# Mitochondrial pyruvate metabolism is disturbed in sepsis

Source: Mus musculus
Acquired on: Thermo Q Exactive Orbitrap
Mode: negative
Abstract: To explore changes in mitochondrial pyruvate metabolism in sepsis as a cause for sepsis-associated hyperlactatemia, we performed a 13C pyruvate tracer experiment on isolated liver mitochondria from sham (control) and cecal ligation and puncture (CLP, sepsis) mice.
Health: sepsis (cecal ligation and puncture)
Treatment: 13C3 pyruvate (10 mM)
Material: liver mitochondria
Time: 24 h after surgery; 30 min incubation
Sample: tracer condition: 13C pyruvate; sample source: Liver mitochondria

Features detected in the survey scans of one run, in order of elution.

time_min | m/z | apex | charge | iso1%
0.78 | 208.950 | 7.2e6 | - | -
0.78 | 238.968 | 6.5e6 | - | -
0.78 | 89.926 | 1.1e6 | - | -
0.78 | 158.008 | 7.6e5 | - | -
0.79 | 233.867 | 8.2e6 | - | -
0.79 | 177.968 | 5.9e6 | - | -
0.79 | 232.869 | 4.4e6 | - | -
0.79 | 220.960 | 2.9e6 | 1 | 5
0.79 | 101.061 | 8.0e5 | - | -
0.79 | 342.890 | 3.2e5 | - | -
0.80 | 161.046 | 9.2e6 | - | -
0.80 | 147.030 | 3.2e5 | - | -
0.84 | 434.884 | 3.2e5 | - | -
0.87 | 71.014 | 7.4e5 | - | -
0.87 | 157.016 | 4.4e5 | - | -
0.90 | 113.024 | 3.0e6 | - | -
0.90 | 143.035 | 1.9e6 | - | -
0.90 | 109.029 | 9.9e5 | - | -
0.90 | 257.924 | 4.8e5 | - | -
0.90 | 207.051 | 4.6e5 | - | -
0.92 | 246.134 | 3.4e5 | - | -
0.94 | 207.967 | 9.2e5 | - | -
0.96 | 115.921 | 9.2e6 | - | -
0.98 | 303.960 | 1.6e6 | 1 | 7
0.98 | 302.962 | 7.9e5 | - | -
0.98 | 353.941 | 5.1e5 | - | -
0.98 | 147.030 | 3.7e5 | - | -
1.00 | 317.975 | 8.6e6 | 1 | 9
1.00 | 316.977 | 4.9e6 | 1 | 7
1.00 | 385.962 | 7.9e5 | - | -
1.00 | 466.969 | 3.9e5 | - | -
1.01 | 400.976 | 8.9e5 | - | -
1.01 | 467.967 | 7.8e5 | - | -
1.01 | 384.965 | 5.4e5 | - | -
1.01 | 198.931 | 4.0e5 | - | -
1.01 | 435.946 | 4.0e5 | - | -
1.02 | 399.978 | 4.3e6 | 1 | 10
1.02 | 398.981 | 2.6e6 | - | -
1.02 | 358.993 | 4.2e5 | - | -
1.02 | 184.136 | 2.1e6 | - | -
